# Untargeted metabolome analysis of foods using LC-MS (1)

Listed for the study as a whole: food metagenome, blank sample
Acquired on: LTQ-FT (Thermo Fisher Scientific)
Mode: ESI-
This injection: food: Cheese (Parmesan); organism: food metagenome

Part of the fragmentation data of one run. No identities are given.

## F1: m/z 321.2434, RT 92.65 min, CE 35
304.259 100; 303.253 71; 260.293 38; 115.014 31; 259.224 15; 205.057 10; 206.199 8; 116.023 5

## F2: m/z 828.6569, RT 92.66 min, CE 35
782.626 100; 791.787 8; 492.391 8; 651.372 7; 804.924 6; 768.392 5; 741.618 5; 537.469 4

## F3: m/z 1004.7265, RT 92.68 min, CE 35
968.662 100; 714.399 20; 660.397 19; 644.818 18; 690.442 15; 707.722 13; 966.591 12; 950.016 9; 820.585 8; 508.502 6; 881.184 6; 679.677 5; 681.252 4

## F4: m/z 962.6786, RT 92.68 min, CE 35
327.353 100; 886.004 66; 926.076 51; 860.143 49; 739.556 29; 343.035 27; 574.184 25; 772.438 24; 624.887 23; 773.963 19; 912.424 16; 916.125 14; 346.407 13; 689.457 7

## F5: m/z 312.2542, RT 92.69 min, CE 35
129.996 100; 268.286 10; 131.097 10

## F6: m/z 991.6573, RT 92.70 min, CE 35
945.418 100; 934.215 13; 947.203 11; 954.540 7; 653.460 7; 952.689 6; 790.914 6; 583.772 6; 707.332 6; 649.971 4; 404.134 4; 621.714 4

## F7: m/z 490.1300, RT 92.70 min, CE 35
454.214 100

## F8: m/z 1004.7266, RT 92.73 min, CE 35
968.679 100; 660.384 90; 674.700 26; 794.805 22; 487.305 20; 347.151 17; 824.244 14; 958.321 14

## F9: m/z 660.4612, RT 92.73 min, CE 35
199.152 100; 253.207 97; 478.375 44; 227.239 26; 424.393 20; 324.984 7; 396.457 6; 450.432 6

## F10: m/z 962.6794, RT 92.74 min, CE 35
944.600 100; 793.608 65; 856.402 58; 907.994 45; 789.655 20; 818.041 14; 675.731 12; 799.701 10

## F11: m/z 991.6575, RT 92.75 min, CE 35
945.295 100; 689.180 26; 944.562 19; 689.896 18; 811.582 17; 397.173 17; 379.240 15; 939.446 9; 294.145 7; 635.526 7; 877.640 7; 957.646 7; 930.719 6; 311.263 5

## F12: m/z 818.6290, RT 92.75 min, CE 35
782.516 100; 620.578 21; 731.446 9; 760.383 5

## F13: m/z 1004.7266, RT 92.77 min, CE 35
968.757 100; 987.277 24; 496.551 20; 847.890 10; 943.868 9; 569.065 9; 872.811 8; 932.566 5

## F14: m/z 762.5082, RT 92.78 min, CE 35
303.362 100; 279.247 91; 476.402 19; 329.317 12; 500.463 11

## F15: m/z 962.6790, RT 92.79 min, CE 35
771.652 100; 798.613 98; 834.407 92; 895.084 77; 637.583 77; 501.371 75; 339.373 60; 912.457 50; 531.178 49; 901.920 44; 780.271 35; 335.235 32; 659.022 32; 488.554 31; 635.929 25; 648.909 21; 916.886 16

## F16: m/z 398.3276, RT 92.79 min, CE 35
116.028 100; 380.453 18; 336.403 8; 379.767 7

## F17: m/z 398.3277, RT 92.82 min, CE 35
115.943 100; 352.388 63

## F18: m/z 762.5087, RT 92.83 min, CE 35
279.331 100; 303.327 90; 476.477 21; 259.083 13; 329.322 10; 500.297 7; 718.228 5; 716.142 4

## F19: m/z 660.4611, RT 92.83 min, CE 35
281.306 100; 253.269 57; 199.156 51; 478.395 29; 227.100 14; 424.272 6; 396.245 5

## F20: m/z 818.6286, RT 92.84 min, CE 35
782.527 100; 620.766 16; 800.503 5; 669.060 4; 774.072 4

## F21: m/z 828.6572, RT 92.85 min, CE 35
782.537 100; 506.417 12; 810.491 9; 756.384 9; 742.479 6; 750.227 4

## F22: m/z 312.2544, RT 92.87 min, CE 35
130.093 100; 268.312 17

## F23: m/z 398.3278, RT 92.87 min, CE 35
115.939 100; 336.357 5

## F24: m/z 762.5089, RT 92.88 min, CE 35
279.314 100; 303.257 99; 476.418 24; 329.268 15; 253.177 12; 500.414 10

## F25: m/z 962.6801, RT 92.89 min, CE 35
637.728 100; 903.364 100; 502.463 91; 599.449 83; 909.326 82; 927.888 69; 864.704 55; 688.920 46; 787.144 43; 564.262 36; 917.526 31; 505.407 29; 490.907 28

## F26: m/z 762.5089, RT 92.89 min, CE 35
303.311 100; 279.298 79; 304.358 58; 500.329 21; 476.440 21; 329.301 14; 477.483 13; 501.320 10; 745.464 7; 330.301 5

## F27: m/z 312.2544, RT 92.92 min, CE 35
130.035 100; 183.051 4

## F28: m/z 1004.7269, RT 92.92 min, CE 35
969.675 100; 644.334 52; 493.218 36; 834.017 31; 744.117 11; 676.071 8; 789.535 7

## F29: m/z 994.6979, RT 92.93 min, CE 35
958.651 100; 796.585 4

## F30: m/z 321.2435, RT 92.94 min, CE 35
303.342 100; 259.303 33; 114.870 21; 205.206 10; 277.342 6; 273.107 4

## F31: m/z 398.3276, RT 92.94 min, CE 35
115.914 100; 352.411 40; 380.445 13; 116.949 13; 381.389 11; 271.154 5

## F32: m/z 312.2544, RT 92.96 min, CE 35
129.980 100; 268.359 19

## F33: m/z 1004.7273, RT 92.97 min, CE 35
979.592 100; 969.520 92; 986.713 40; 931.313 37; 987.715 16

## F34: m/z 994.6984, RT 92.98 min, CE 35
958.674 100; 958.066 9; 778.625 5; 947.397 4; 796.397 4

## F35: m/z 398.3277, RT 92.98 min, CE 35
115.992 100; 355.430 75; 353.422 39; 352.406 36; 381.451 22; 380.428 14; 116.997 13; 363.207 5; 336.380 4

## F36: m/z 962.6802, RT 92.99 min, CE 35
929.756 100; 757.750 98; 680.666 90; 665.114 81; 725.775 70; 795.178 70; 945.764 66; 435.397 62; 860.554 60; 478.688 54; 682.723 49; 791.544 39

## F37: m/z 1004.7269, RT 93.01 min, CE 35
985.960 100; 969.574 61; 561.770 26; 937.313 22; 807.315 14; 951.786 11; 856.132 11

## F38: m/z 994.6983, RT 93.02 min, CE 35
958.598 100

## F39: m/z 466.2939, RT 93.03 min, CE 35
269.298 100; 449.354 9

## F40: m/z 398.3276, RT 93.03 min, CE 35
115.938 100; 381.387 17; 117.031 10

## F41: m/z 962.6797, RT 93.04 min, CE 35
783.363 100; 927.371 98; 848.761 93; 945.481 84; 745.040 71; 805.753 55; 707.779 32

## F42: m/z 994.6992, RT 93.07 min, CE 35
959.675 100; 958.615 89; 797.961 5

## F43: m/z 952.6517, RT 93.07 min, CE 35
916.575 100; 754.554 5

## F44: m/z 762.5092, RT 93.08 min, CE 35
279.268 100; 303.376 99; 304.287 34; 280.295 27; 476.338 24; 500.410 20; 695.153 7; 285.231 7; 477.286 6; 717.581 6; 452.207 4

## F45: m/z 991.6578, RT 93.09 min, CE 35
945.302 100; 946.470 37; 974.022 10; 689.415 9

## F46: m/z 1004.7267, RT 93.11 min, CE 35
968.583 100; 842.471 73; 966.293 54; 986.046 35; 503.168 10; 935.937 9; 738.758 7

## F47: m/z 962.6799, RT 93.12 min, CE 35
821.732 100; 838.677 82; 908.477 74; 638.726 67; 782.501 54; 684.506 49; 916.241 47; 819.634 45; 680.613 40; 783.763 31; 912.723 31; 901.092 29; 929.143 23

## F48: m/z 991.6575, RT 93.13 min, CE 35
945.299 100; 689.505 12; 397.276 7; 810.560 7; 688.698 5; 825.733 5; 824.966 5

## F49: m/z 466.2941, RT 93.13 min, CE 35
269.277 100; 449.353 9

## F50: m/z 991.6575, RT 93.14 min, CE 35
945.315 100; 946.539 23; 834.570 17; 974.916 7; 792.198 6; 955.692 5; 924.825 5

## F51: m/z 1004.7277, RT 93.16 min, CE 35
968.689 100; 954.659 74; 917.565 35; 924.921 26; 926.148 26; 806.949 21; 446.126 18; 762.074 8; 854.590 7

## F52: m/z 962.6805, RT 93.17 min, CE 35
722.472 100; 607.442 72; 779.706 67; 493.451 65; 474.307 58; 945.058 53; 926.438 51; 611.533 51; 799.618 49; 638.938 34; 900.451 16

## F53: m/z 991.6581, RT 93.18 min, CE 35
945.395 100; 851.973 31; 933.463 19; 697.563 13; 891.793 9; 689.364 9; 973.890 6; 917.761 6; 963.467 5; 340.077 5; 790.975 5

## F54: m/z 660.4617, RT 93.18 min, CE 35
281.344 100; 199.163 38; 478.425 31; 227.273 20; 396.305 13; 450.516 7

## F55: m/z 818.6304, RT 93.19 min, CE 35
782.637 100; 620.491 14; 731.385 13; 530.298 10; 795.811 9

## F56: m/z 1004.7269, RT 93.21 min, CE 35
968.479 100; 806.408 69; 946.615 62; 986.887 30; 788.781 20

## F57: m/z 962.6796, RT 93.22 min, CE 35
466.078 100; 799.039 97; 894.476 89; 574.782 81; 830.265 69; 779.328 41; 543.324 41; 601.903 33; 652.150 32; 831.868 22

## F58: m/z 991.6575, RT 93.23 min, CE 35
945.322 100; 707.398 10; 635.402 8; 379.269 8; 309.324 7; 973.674 7; 696.298 7; 464.500 6; 647.701 4

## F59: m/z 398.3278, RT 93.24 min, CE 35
116.035 100; 352.315 50; 380.356 27; 336.349 13; 393.164 4

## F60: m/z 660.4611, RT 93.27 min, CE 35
199.056 100; 253.247 97; 227.256 52; 478.432 44; 534.400 8; 417.437 7; 592.540 7; 586.552 7; 378.305 5; 424.346 5

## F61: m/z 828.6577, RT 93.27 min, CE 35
782.473 100; 810.372 7; 790.711 5

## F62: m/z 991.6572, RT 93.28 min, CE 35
945.394 100; 946.514 23; 635.364 9; 415.366 7; 689.637 6; 919.074 4; 904.963 4

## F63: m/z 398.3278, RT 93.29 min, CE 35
354.365 100; 115.926 57; 380.101 21; 336.671 9

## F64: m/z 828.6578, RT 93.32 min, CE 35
782.645 100; 760.608 7; 792.521 6

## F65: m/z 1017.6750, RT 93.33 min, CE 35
971.100 100; 999.259 58; 813.665 52; 679.366 36; 1000.837 33; 888.869 30; 997.187 25; 779.674 22; 1000.080 20; 943.605 20; 480.297 20; 786.302 18; 971.888 15

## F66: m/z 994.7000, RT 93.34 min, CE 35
958.652 100; 959.718 98; 779.656 6; 931.022 5

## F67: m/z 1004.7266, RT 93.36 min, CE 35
969.558 100; 985.833 54; 599.231 34; 905.965 25; 613.461 24; 754.714 22; 986.528 13; 676.416 8

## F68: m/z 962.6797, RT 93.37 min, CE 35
916.672 100; 721.314 93; 633.454 77; 945.121 69; 910.941 51; 893.742 47; 587.262 35; 747.553 35; 761.729 34; 895.533 29; 917.815 27

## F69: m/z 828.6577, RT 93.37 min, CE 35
782.627 100; 774.231 6; 768.366 5; 613.257 4

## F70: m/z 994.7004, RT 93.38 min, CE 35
958.609 100

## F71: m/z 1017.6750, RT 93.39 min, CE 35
970.995 100; 661.430 64; 971.773 49; 977.426 40; 655.074 40; 761.956 34; 763.126 17; 467.270 14; 986.672 11

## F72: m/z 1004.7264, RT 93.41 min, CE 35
985.792 100; 969.276 69; 946.106 37; 888.245 24; 959.167 22; 970.029 20; 711.583 12; 967.617 10

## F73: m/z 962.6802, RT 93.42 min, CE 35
677.598 100; 624.553 92; 630.564 92; 408.850 82; 916.436 79; 759.446 73; 619.635 72; 638.525 50; 702.138 49; 792.286 45; 608.094 44; 627.309 31; 881.737 31; 945.042 25; 903.356 22; 637.599 22; 698.637 21

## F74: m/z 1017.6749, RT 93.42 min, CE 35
997.460 100; 974.544 100; 952.989 94; 972.930 91; 971.765 89; 824.649 37; 662.700 23; 641.283 21
